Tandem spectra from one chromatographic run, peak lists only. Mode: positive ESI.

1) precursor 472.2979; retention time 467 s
m/z: 104.851; 115.115; 158.998; 173.155; 193.019; 207.020; 211.029; 249.064; 251.040; 289.093; 291.160; 307.111; 309.100; 423.185
RA: 52; 100; 52; 61; 54; 49; 58; 66; 54; 73; 60; 58; 69; 58

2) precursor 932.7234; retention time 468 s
m/z: 115.111; 115.146; 117.096; 159.138; 173.155; 174.155; 175.135; 251.182; 399.248; 472.297; 887.641; 928.537; 929.628; 932.721
RA: 33; 8; 7; 7; 29; 10; 10; 12; 6; 11; 8; 7; 8; 100

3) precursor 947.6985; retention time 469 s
m/z: 115.112; 117.092; 173.153; 174.158; 175.157; 231.194; 233.179; 249.208; 289.240; 307.250; 347.282; 365.289; 887.668; 888.674
RA: 64; 26; 100; 35; 17; 29; 18; 20; 28; 23; 17; 17; 63; 30

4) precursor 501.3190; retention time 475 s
m/z: 115.112; 184.072; 191.020; 231.051; 247.049; 251.060; 291.214; 305.088; 308.080; 347.128; 367.149; 481.238; 499.815; 501.315
RA: 33; 31; 20; 20; 36; 33; 21; 37; 23; 30; 33; 34; 33; 100

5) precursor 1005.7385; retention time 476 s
m/z: 115.112; 117.093; 173.154; 175.132; 191.163; 231.195; 237.106; 289.236; 347.281; 365.290; 541.408; 945.700; 946.712; 947.705
RA: 20; 9; 100; 12; 8; 28; 8; 21; 12; 11; 12; 46; 38; 16

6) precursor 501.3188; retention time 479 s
m/z: 115.114; 173.154; 175.138; 191.020; 207.020; 208.021; 247.044; 249.038; 249.066; 304.107; 309.103; 365.148; 499.815; 501.317
RA: 48; 59; 22; 36; 24; 22; 28; 26; 30; 22; 26; 27; 43; 100

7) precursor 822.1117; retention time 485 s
m/z: 101.095; 115.077; 115.113; 117.091; 159.137; 173.154; 174.157; 175.134; 231.197; 233.176; 234.177; 251.185; 291.217; 349.259
RA: 14; 20; 67; 85; 9; 100; 24; 62; 26; 36; 10; 10; 28; 13

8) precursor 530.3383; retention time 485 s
m/z: 115.112; 115.141; 117.092; 173.155; 249.062; 251.048; 266.070; 365.117; 365.143; 367.148; 405.183; 478.240; 481.247; 530.343
RA: 35; 19; 23; 38; 24; 23; 18; 27; 22; 24; 30; 20; 20; 100

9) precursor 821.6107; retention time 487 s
m/z: 99.081; 115.078; 115.112; 117.093; 118.095; 173.155; 174.141; 174.167; 175.134; 231.198; 233.176; 234.182; 291.219; 407.303
RA: 23; 39; 65; 100; 16; 85; 13; 21; 95; 28; 69; 17; 20; 17

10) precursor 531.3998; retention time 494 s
m/z: 99.082; 101.096; 115.077; 115.112; 116.118; 117.092; 118.097; 173.155; 175.133; 176.136; 231.198; 233.176; 291.219; 407.303
RA: 6; 7; 12; 37; 6; 100; 5; 27; 51; 7; 11; 25; 10; 5

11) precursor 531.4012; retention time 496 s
m/z: 101.097; 115.077; 115.113; 116.115; 117.092; 118.096; 173.154; 174.157; 175.133; 176.137; 231.196; 233.176; 291.218; 349.261
RA: 9; 7; 53; 5; 100; 5; 41; 5; 50; 7; 5; 29; 9; 4

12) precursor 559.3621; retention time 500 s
m/z: 115.074; 115.112; 117.092; 173.128; 173.154; 174.143; 175.135; 176.137; 209.037; 231.201; 233.177; 274.210; 349.254; 559.359
RA: 46; 100; 79; 32; 48; 40; 91; 28; 26; 32; 77; 24; 24; 44

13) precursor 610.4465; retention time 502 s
m/z: 101.093; 115.076; 115.109; 116.075; 117.092; 118.095; 156.821; 157.122; 175.135; 231.168; 233.175; 291.213; 349.254; 350.264
RA: 12; 14; 13; 12; 100; 14; 12; 60; 27; 12; 29; 16; 21; 24

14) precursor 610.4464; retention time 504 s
m/z: 83.091; 99.081; 101.099; 115.075; 117.092; 157.123; 159.141; 166.130; 175.133; 233.174; 291.215; 349.266; 407.299; 425.307
RA: 13; 64; 22; 47; 100; 95; 13; 12; 57; 44; 39; 18; 16; 13

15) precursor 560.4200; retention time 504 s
m/z: 99.080; 101.097; 115.076; 115.113; 117.092; 118.096; 173.154; 175.134; 231.198; 233.175; 291.217; 292.221; 349.258; 407.302
RA: 9; 9; 19; 50; 100; 10; 46; 85; 14; 56; 16; 9; 13; 9

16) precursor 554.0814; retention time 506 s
m/z: 115.076; 115.112; 117.092; 121.102; 175.132; 176.139; 203.167; 231.201; 233.177; 234.185; 291.212; 367.267; 378.286; 540.427
RA: 24; 32; 100; 18; 77; 29; 20; 21; 52; 18; 37; 18; 19; 21

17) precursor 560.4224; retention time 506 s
m/z: 99.081; 101.096; 115.076; 115.113; 116.114; 117.092; 118.095; 173.155; 174.156; 175.134; 176.138; 233.176; 291.217; 407.298
RA: 6; 7; 10; 52; 5; 100; 5; 36; 6; 50; 6; 35; 13; 4

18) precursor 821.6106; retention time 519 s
m/z: 115.079; 115.114; 117.092; 159.137; 173.154; 174.158; 175.134; 231.198; 233.175; 291.217; 349.256; 407.300; 465.342; 523.396
RA: 22; 79; 99; 23; 100; 22; 100; 35; 72; 32; 22; 28; 18; 15

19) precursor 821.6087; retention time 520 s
m/z: 101.097; 115.078; 115.113; 117.092; 173.155; 174.156; 175.133; 191.165; 231.196; 233.176; 291.218; 349.256; 407.305; 465.346
RA: 21; 21; 83; 72; 100; 13; 61; 12; 30; 47; 23; 24; 11; 13

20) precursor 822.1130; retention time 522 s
m/z: 101.098; 115.078; 115.113; 116.116; 117.092; 159.139; 173.155; 174.157; 175.134; 231.195; 233.175; 291.218; 349.259; 407.301
RA: 13; 16; 68; 13; 57; 11; 100; 10; 48; 22; 39; 20; 12; 8

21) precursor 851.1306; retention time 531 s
m/z: 101.101; 115.076; 115.113; 117.092; 159.139; 173.155; 174.157; 175.133; 231.198; 233.176; 291.217; 349.254; 407.298; 465.341
RA: 19; 33; 64; 64; 16; 100; 19; 75; 28; 67; 24; 26; 17; 21

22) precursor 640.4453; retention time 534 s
m/z: 77.063; 101.101; 115.096; 115.113; 117.095; 173.152; 177.149; 185.136; 231.180; 233.177; 369.227; 487.330; 561.409; 640.447
RA: 26; 24; 27; 33; 30; 32; 38; 35; 32; 28; 31; 28; 29; 100

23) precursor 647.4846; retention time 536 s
m/z: 101.097; 115.075; 115.112; 117.092; 173.127; 173.154; 174.157; 175.134; 176.136; 231.158; 231.196; 233.176; 291.217; 465.342
RA: 15; 20; 95; 100; 9; 98; 9; 59; 12; 9; 31; 47; 35; 9

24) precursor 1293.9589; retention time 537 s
m/z: 115.113; 117.093; 173.154; 174.156; 175.132; 191.162; 231.194; 233.175; 234.178; 249.206; 250.207; 289.239; 307.247; 1293.968
RA: 28; 13; 100; 12; 10; 9; 35; 20; 8; 14; 10; 19; 8; 25

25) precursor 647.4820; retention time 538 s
m/z: 99.079; 101.098; 115.112; 116.116; 117.092; 118.097; 173.153; 174.154; 175.133; 176.138; 231.196; 233.175; 291.217; 407.301
RA: 10; 26; 42; 11; 100; 12; 58; 25; 56; 12; 18; 44; 23; 15

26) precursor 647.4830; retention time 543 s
m/z: 101.097; 115.076; 115.113; 117.092; 159.138; 173.155; 174.157; 175.134; 176.139; 231.196; 233.176; 234.180; 291.219; 407.303
RA: 22; 16; 72; 100; 8; 72; 8; 78; 12; 13; 46; 10; 21; 13

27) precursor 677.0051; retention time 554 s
m/z: 101.099; 115.113; 117.092; 159.138; 173.154; 174.158; 175.134; 176.137; 231.197; 233.175; 251.189; 291.218; 349.257; 407.299
RA: 22; 66; 84; 10; 100; 15; 62; 10; 16; 50; 12; 20; 14; 15

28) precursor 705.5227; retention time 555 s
m/z: 101.096; 115.077; 115.112; 117.092; 173.154; 174.155; 175.133; 231.193; 233.176; 291.215; 292.217; 407.303; 523.381; 541.387
RA: 26; 16; 84; 80; 100; 15; 50; 23; 82; 13; 18; 14; 13; 13

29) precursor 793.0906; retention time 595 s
m/z: 101.098; 115.075; 115.112; 117.092; 173.154; 174.155; 175.133; 176.132; 231.159; 231.195; 233.177; 234.181; 291.218; 407.300
RA: 15; 9; 58; 49; 100; 10; 50; 11; 8; 16; 36; 9; 20; 9

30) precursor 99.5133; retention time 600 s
m/z: 74.940; 76.939; 88.023; 96.994; 97.012; 97.958; 98.009
RA: 61; 76; 52; 37; 100; 24; 54

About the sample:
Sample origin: Homo sapiens
Instrument: maXis
This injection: time: Week 10; material: skin swab, armpit; clinical group: healthy; method: reverse phase C18, positive ESI, Maxis Impact II
Data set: Lululemon clothes study
Keywords: clothes, beauty
